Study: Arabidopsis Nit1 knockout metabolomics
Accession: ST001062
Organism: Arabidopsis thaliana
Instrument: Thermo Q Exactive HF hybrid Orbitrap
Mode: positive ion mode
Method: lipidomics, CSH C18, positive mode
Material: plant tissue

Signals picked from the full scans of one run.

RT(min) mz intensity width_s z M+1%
0.38 358.0990 1.1e7 2 - -
0.38 196.0461 9.8e6 2 - -
0.38 202.1260 7.6e6 1 - -
0.38 438.0557 4.7e6 2 - -
0.38 130.0499 6.1e7 2 - -
0.38 414.1614 4.3e7 1 1 18
0.38 595.1659 3.0e7 1 1 30
0.38 360.1500 2.1e7 1 1 13
0.38 252.1086 1.8e7 1 - -
0.38 433.1129 8.8e6 1 1 20
0.38 399.1220 7.3e6 2 - -
0.38 207.0589 6.0e6 2 - -
0.38 400.1458 5.6e6 1 - -
0.38 198.0972 4.8e6 1 - -
0.39 225.0758 2.6e7 1 1 13
0.39 579.1710 2.4e7 2 - -
0.39 404.1552 1.3e7 1 1 15
0.39 210.0610 9.5e6 1 - -
0.39 332.1341 4.6e6 2 - -
0.39 425.0845 3.3e7 2 1 18
0.39 268.1041 1.7e7 1 - -
0.39 575.1762 9.3e6 1 1 33
0.39 168.0255 8.7e6 2 1 12
0.39 219.0267 7.2e6 1 - -
0.39 330.1184 6.0e6 1 - -
0.39 591.1477 5.2e6 1 - -
0.39 303.0843 4.5e6 1 - -
0.39 302.1347 4.2e6 1 - -
0.40 631.1428 9.4e6 2 1 32
0.40 143.0816 9.1e6 1 1 6
0.40 240.8663 9.0e6 2 - -
0.40 358.0900 8.9e6 3 1 15
0.40 617.1266 6.4e6 2 1 34
0.40 341.8178 5.5e6 1 - -
0.41 131.1292 9.4e7 2 1 5
0.41 277.1661 3.7e7 3 1 15
0.41 139.9148 2.1e7 2 - -
0.41 151.0353 9.7e6 3 1 14
0.41 223.8762 6.3e6 2 - -
0.41 236.9049 6.3e6 2 - -
0.41 379.0428 6.3e6 3 1 20
0.41 170.0663 4.2e6 3 1 12
0.41 252.0456 6.5e6 2 1 11
0.41 290.8474 6.4e6 2 - -
0.41 206.8861 5.0e6 2 - -
0.41 320.8665 4.7e6 2 - -
0.42 184.0195 5.4e6 2 1 10
0.42 317.1151 4.9e6 3 1 17
0.42 125.9864 4.9e6 5 - -
0.42 163.1230 5.2e7 2 1 11
0.42 146.0635 1.9e7 2 1 6
0.43 277.0323 4.3e6 2 - -
0.45 425.1574 1.5e7 2 1 21
0.45 358.1134 8.2e6 3 1 15
0.45 155.1543 6.1e6 2 1 10
0.45 457.1109 7.7e7 2 1 20
0.45 130.1591 2.9e7 2 1 9
0.45 436.1816 1.9e7 2 1 20
0.45 441.1370 1.7e7 2 1 21
0.45 575.1764 1.0e7 2 1 28
0.45 160.0758 9.7e6 2 1 11
0.45 207.1381 6.0e6 2 1 15
0.45 559.2885 5.6e6 2 1 25
0.45 409.1626 4.6e6 2 1 20
0.45 335.1603 4.4e6 2 1 17
0.46 164.0199 4.3e6 2 - -
0.47 178.0356 1.1e8 2 1 6
0.47 202.1262 1.8e7 2 1 10
0.47 223.0935 4.4e6 2 - -
0.48 197.1174 1.9e7 2 1 13
0.48 192.0513 9.3e6 2 1 8
0.49 186.2218 4.5e7 2 1 13
0.51 244.1911 5.5e6 2 1 13
0.51 226.1804 4.9e6 2 1 13
0.52 171.1494 1.5e7 2 1 10
0.53 158.0966 5.6e6 2 1 10
0.55 665.4058 4.5e6 3 1 42
0.56 228.1961 2.2e7 3 1 14
0.58 234.0983 2.2e7 2 1 10
0.58 201.0483 9.7e6 2 1 11
0.62 158.0272 7.5e6 22 - -
0.65 275.2008 5.7e6 2 - -
0.65 225.1963 5.1e6 2 1 14
0.69 432.2384 6.1e6 2 1 26
0.69 460.2698 5.9e6 2 1 32
0.69 415.2119 5.0e6 2 1 26
0.73 341.2802 3.4e7 2 1 22
0.76 599.4102 1.7e7 1 1 43
0.88 599.4102 4.6e6 5 1 44
1.00 286.2744 1.0e7 4 1 18
1.02 452.3224 1.6e7 3 1 25
1.02 267.1859 4.4e6 5 1 12
1.11 313.1438 6.8e6 3 1 21
1.11 318.3007 5.2e6 3 1 18
1.15 269.2016 1.5e7 3 1 20
1.21 279.1594 3.2e7 3 1 16
1.21 149.0235 2.0e7 3 1 9
1.21 324.2172 1.1e7 3 1 20
1.21 301.1413 7.2e6 3 1 16
1.21 205.0862 5.4e6 3 1 12
